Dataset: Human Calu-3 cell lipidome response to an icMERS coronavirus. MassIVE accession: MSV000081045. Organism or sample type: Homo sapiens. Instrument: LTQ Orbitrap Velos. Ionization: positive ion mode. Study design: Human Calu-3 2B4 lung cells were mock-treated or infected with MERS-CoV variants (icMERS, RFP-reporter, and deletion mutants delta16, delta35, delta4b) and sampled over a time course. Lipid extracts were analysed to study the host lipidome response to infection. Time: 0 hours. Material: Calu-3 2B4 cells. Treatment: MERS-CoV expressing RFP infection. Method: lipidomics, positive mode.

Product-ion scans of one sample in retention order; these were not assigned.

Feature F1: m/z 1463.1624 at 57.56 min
[718.711,12], [719.787,19], [720.718,100], [734.712,12], [744.687,72], [745.678,16], [746.725,8], [758.698,15], [903.753,5], [927.731,9], [1405.186,6]

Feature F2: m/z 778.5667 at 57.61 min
[385.282,18], [386.272,32], [387.272,17], [389.342,25], [390.279,76], [392.295,73], [393.289,100], [394.285,45], [759.647,9], [760.571,39]

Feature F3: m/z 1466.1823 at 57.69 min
[719.769,7], [720.673,100], [721.667,49], [722.635,20], [734.684,14], [735.668,5], [744.666,20], [745.680,35], [746.667,91], [747.652,9], [759.678,8], [760.668,16], [903.681,9], [928.743,5], [929.729,8], [1407.154,9]

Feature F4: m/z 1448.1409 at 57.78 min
[603.562,7], [604.595,9], [605.614,5], [744.636,12], [745.579,24], [746.619,100]

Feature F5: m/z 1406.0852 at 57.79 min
[339.337,15], [340.318,12], [364.235,52], [365.235,18], [561.526,16], [562.613,19], [563.662,6], [684.569,6], [685.591,6], [702.647,76], [703.616,100], [704.603,58], [924.914,10], [925.823,33], [926.776,30]

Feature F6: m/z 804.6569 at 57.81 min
[385.309,4], [386.374,7], [387.279,4], [418.339,17], [419.329,25], [420.325,15], [605.582,100], [619.704,8], [745.612,5], [746.684,19], [786.585,7]

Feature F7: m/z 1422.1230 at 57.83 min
[578.649,11], [579.695,7], [703.826,6], [718.637,11], [719.769,18], [720.663,100]

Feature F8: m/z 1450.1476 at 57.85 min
[604.138,5], [744.638,4], [745.875,8], [746.671,60], [747.680,100], [748.643,56], [970.841,4]

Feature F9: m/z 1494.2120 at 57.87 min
[720.697,6], [746.706,81], [747.715,100], [748.694,40], [760.731,12], [761.725,15], [762.739,8], [929.767,6], [930.785,9], [931.812,4], [1435.233,5]

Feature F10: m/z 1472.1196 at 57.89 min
[364.170,7], [629.698,100], [702.665,11], [721.829,9], [723.781,11], [724.708,9], [747.556,7], [748.622,23], [749.831,26], [750.844,9], [769.532,22], [770.490,73], [782.862,7], [849.523,7], [850.501,11], [884.714,7], [932.861,7], [992.992,15], [1146.888,9], [1189.139,7], [1393.217,8], [1454.003,13]

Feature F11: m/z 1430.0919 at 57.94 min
[339.227,16], [364.219,18], [390.253,35], [561.579,9], [587.608,15], [701.973,4], [702.599,50], [728.538,100], [950.790,40]

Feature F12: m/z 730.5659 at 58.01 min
[184.073,34], [339.289,62], [340.293,100], [341.296,57], [390.277,9], [391.280,17], [392.283,10]

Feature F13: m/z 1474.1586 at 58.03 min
[339.306,13], [563.701,8], [630.726,33], [631.615,13], [718.646,26], [728.389,5], [742.649,8], [746.655,65], [747.765,64], [768.721,13], [772.557,100], [773.802,45], [868.957,18], [871.776,6], [872.762,21], [927.758,22], [994.963,23], [996.012,61], [1055.931,7]

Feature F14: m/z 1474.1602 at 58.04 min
[605.683,8], [629.668,7], [631.063,10], [631.879,10], [703.534,4], [728.686,7], [730.839,4], [742.775,5], [746.695,37], [749.701,5], [768.769,8], [769.802,8], [770.868,4], [771.985,12], [772.726,100], [871.686,9], [994.958,25], [1054.962,5]

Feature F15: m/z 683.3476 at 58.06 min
[309.315,74], [340.029,19], [442.343,4], [537.600,74], [559.637,32], [562.587,12], [563.714,16], [584.602,12], [585.730,9], [664.930,11], [666.244,100]

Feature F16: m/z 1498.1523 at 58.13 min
[490.441,17], [586.484,19], [629.568,59], [685.599,29], [710.741,21], [746.634,29], [748.015,82], [748.728,100], [749.804,97], [750.767,62], [751.671,34], [761.694,25], [770.756,48], [773.564,16], [796.614,79], [850.524,24], [1018.890,31], [1133.677,21], [1351.765,56], [1352.975,22], [1438.272,24], [1439.086,27]

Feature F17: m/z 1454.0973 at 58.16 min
[361.243,8], [364.232,10], [392.269,31], [561.632,5], [611.587,8], [702.511,34], [752.528,100], [952.773,17], [974.819,15]

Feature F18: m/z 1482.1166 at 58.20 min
[698.292,14], [720.581,71], [721.684,98], [722.723,22], [733.692,14], [734.616,59], [735.672,78], [736.727,56], [746.699,61], [747.735,89], [748.795,100], [752.748,14], [760.690,59], [761.658,79], [762.703,73], [775.796,17], [905.774,12], [918.743,25], [930.767,10], [945.640,11], [1422.250,16], [1423.194,27]

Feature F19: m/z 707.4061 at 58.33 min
[184.071,9], [321.964,34], [333.318,26], [351.295,100], [565.641,5], [566.642,7], [688.834,5], [690.254,65]

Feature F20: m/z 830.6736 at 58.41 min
[184.092,17], [384.225,19], [444.510,6], [445.368,13], [446.399,9], [473.495,6], [490.481,5], [563.066,7], [630.618,5], [631.624,100], [645.760,94], [647.810,5], [689.642,21], [708.600,14], [770.951,16], [771.736,88], [772.748,41], [787.721,19], [788.800,6], [809.528,5], [812.716,19], [813.559,8]

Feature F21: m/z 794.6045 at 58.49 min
[146.982,7], [184.074,100], [589.556,10], [611.539,7], [735.530,33], [794.605,13]

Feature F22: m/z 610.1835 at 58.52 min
[147.066,5], [149.045,14], [221.084,31], [239.095,10], [266.999,11], [281.051,20], [285.010,21], [299.062,13], [355.070,100], [400.985,15], [415.037,10], [418.995,4]

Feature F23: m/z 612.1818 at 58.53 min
[147.066,7], [149.045,23], [221.085,35], [222.085,10], [223.081,12], [239.095,11], [266.999,10], [268.996,8], [281.051,18], [282.052,8], [283.049,13], [285.010,19], [286.010,8], [287.007,15], [299.062,13], [301.059,9], [355.070,63], [356.071,43], [357.068,100], [400.984,6], [402.983,19], [417.035,13]

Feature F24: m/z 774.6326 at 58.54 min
[183.987,100], [184.974,20], [186.012,5], [633.650,9], [731.567,52]

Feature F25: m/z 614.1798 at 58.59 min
[149.045,20], [151.042,10], [221.084,24], [222.085,11], [223.081,21], [268.996,11], [281.051,9], [282.052,8], [283.048,17], [285.009,9], [286.010,7], [287.007,22], [301.058,11], [355.070,18], [356.071,24], [357.068,100], [358.068,45], [359.065,57], [402.983,11], [404.979,15], [417.034,9], [419.035,9]

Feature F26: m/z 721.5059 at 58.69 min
[183.976,100], [185.048,20], [579.705,4], [580.575,8], [581.583,32], [663.507,11]

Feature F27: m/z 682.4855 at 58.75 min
[157.006,5], [235.296,8], [305.354,12], [339.760,7], [341.399,7], [416.402,9], [426.467,18], [442.231,6], [493.352,7], [537.623,10], [563.919,7], [567.531,6], [578.555,5], [579.855,8], [584.720,20], [608.828,12], [646.785,11], [664.816,37], [665.593,100], [666.209,6], [673.815,10], [674.647,6]

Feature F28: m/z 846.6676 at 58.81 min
[661.689,14], [705.640,100], [786.582,4], [787.638,28], [788.681,47]

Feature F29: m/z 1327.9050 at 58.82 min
[439.286,6], [440.242,4], [495.306,25], [496.300,27], [497.434,6], [551.360,20], [552.412,22], [553.466,10], [607.508,20], [608.454,34], [609.460,16], [663.477,60], [664.514,100], [665.526,54]

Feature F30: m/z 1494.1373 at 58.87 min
[605.569,52], [606.557,100], [607.567,28], [706.648,8], [720.516,5], [745.512,4], [746.683,50], [747.620,83], [748.560,45], [761.763,8], [762.815,4], [788.654,5]

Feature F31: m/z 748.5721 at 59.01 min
[184.065,13], [605.733,9], [606.834,17], [607.682,100]

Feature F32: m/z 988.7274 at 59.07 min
[352.237,14], [546.261,11], [573.295,11], [601.699,10], [677.034,21], [697.355,11], [771.730,14], [773.655,15], [788.740,33], [790.565,20], [808.837,18], [810.983,33], [812.712,33], [826.526,19], [836.729,16], [885.650,11], [904.791,11], [928.207,31], [928.887,17], [930.636,20], [952.700,19], [970.733,100]

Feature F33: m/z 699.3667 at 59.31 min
[306.352,4], [307.381,14], [323.325,94], [324.390,32], [325.405,51], [340.014,15], [341.000,7], [342.032,21], [680.449,9], [681.853,35], [682.493,100]

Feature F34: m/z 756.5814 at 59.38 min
[363.303,16], [364.301,36], [365.278,26], [366.300,5], [392.308,68], [393.298,100], [394.278,52], [615.609,24], [697.545,39], [737.633,5], [738.616,27]

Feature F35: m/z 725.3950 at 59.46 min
[361.335,25], [362.254,21], [364.250,94], [365.256,59], [386.292,14], [578.625,10], [579.585,7], [583.627,5], [584.579,5], [599.841,4], [600.565,43], [601.578,100], [605.584,14], [627.592,92], [666.458,40], [681.529,88], [682.519,49], [706.666,6], [707.592,23]

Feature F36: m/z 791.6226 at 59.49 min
[184.073,100], [185.077,31], [186.078,20]

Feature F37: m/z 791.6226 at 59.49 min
[183.996,100], [184.999,29], [185.993,17]

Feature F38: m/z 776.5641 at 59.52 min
[183.973,23], [385.257,5], [392.290,14], [414.237,8], [591.589,8], [635.609,12], [653.590,7], [732.756,6], [733.540,100]

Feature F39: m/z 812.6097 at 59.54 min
[183.995,5], [628.599,14], [629.594,5], [751.690,9], [752.601,100], [753.490,32]

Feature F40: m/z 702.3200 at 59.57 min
[339.346,27], [364.303,100], [390.404,5], [392.331,6], [684.654,15]

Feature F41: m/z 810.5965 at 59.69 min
[146.982,100], [184.074,37], [467.254,6], [605.551,54], [627.532,76], [751.525,20], [810.604,7]

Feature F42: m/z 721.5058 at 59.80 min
[184.073,100], [185.077,19], [186.078,5], [371.047,69], [372.050,25]

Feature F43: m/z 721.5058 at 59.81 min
[183.991,55], [185.003,12], [364.288,4], [371.046,100], [372.056,32]

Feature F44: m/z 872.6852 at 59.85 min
[309.267,8], [687.714,100], [731.716,14], [771.691,7], [812.594,7], [813.706,12], [814.843,14], [854.985,5]

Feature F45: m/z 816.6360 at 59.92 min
[183.993,100], [185.004,30], [186.021,11], [631.663,19], [757.699,9], [773.529,6]

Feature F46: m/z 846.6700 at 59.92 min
[146.982,7], [164.008,4], [184.073,100], [661.614,20], [705.573,15], [787.558,8]

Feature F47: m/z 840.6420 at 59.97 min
[183.989,91], [207.902,5], [633.702,5], [655.596,100], [742.752,4], [753.621,5], [781.602,10], [797.650,5]

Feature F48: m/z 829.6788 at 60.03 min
[183.977,100], [630.625,12], [667.685,12], [770.714,5], [786.581,10], [811.679,36]

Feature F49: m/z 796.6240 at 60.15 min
[184.001,79], [654.921,9], [655.678,100], [736.655,32], [737.623,29], [752.599,6]

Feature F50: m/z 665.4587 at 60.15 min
[497.272,6], [551.329,4], [552.332,35], [553.335,76], [608.395,20], [609.398,100], [665.455,39]

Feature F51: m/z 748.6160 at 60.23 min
[183.943,100], [184.950,19], [185.964,8], [364.239,15], [385.258,6], [605.600,6], [606.629,10], [607.613,76]

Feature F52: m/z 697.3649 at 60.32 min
[305.210,13], [311.221,6], [323.267,90], [339.964,26], [551.629,5], [573.522,6], [599.537,9], [678.753,7], [680.137,100]

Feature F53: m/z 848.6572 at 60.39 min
[184.073,17], [848.659,100]

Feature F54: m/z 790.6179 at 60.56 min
[184.021,50], [185.050,11], [605.641,100]

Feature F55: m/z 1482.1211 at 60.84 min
[479.288,8], [589.352,10], [709.680,17], [720.616,16], [747.758,10], [750.771,13], [752.595,100], [761.714,19], [774.686,23], [775.624,12], [776.434,17], [795.985,17], [902.013,10], [953.856,7], [1001.979,7], [1002.978,13], [1236.201,8], [1256.060,24], [1335.898,25], [1394.260,10], [1421.040,13], [1464.045,14]

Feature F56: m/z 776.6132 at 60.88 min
[184.016,100], [185.056,6], [385.312,12], [390.317,4], [392.337,35], [577.627,15], [591.642,43], [635.733,5], [652.681,4], [733.633,14], [758.645,10]

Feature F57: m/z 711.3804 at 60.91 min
[337.321,100], [340.002,24], [441.370,8], [442.400,9], [564.655,5], [590.621,18], [591.722,13], [612.656,20], [613.744,10], [693.709,18], [694.435,58]

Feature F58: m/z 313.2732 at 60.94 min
[71.071,6], [81.053,22], [83.076,22], [85.063,9], [95.069,27], [97.025,13], [109.027,26], [111.111,7], [123.024,22], [125.128,9], [137.036,13], [139.046,5], [151.137,7], [165.147,7], [221.176,14], [239.181,78], [257.223,100], [295.276,4]

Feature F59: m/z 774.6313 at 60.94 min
[125.000,4], [184.073,100], [185.077,18], [186.078,6]

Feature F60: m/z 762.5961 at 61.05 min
[183.981,100], [184.949,11], [322.322,7], [577.552,5]

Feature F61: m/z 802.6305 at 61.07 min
[184.053,100], [442.374,4], [661.670,10], [679.713,5], [759.638,68]

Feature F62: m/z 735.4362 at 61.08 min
[184.007,48], [185.030,4], [322.018,25], [361.389,28], [379.384,100], [589.610,19], [592.674,8], [593.642,18], [594.758,20], [611.578,26], [637.621,5], [717.764,10], [718.436,37]

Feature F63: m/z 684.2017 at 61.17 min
[147.066,9], [149.045,27], [207.032,8], [221.084,43], [223.064,6], [225.043,25], [239.095,12], [266.999,9], [281.051,19], [285.010,16], [299.062,13], [341.018,100], [355.070,62], [359.029,71], [400.985,16], [418.995,5], [429.089,39], [475.003,7]
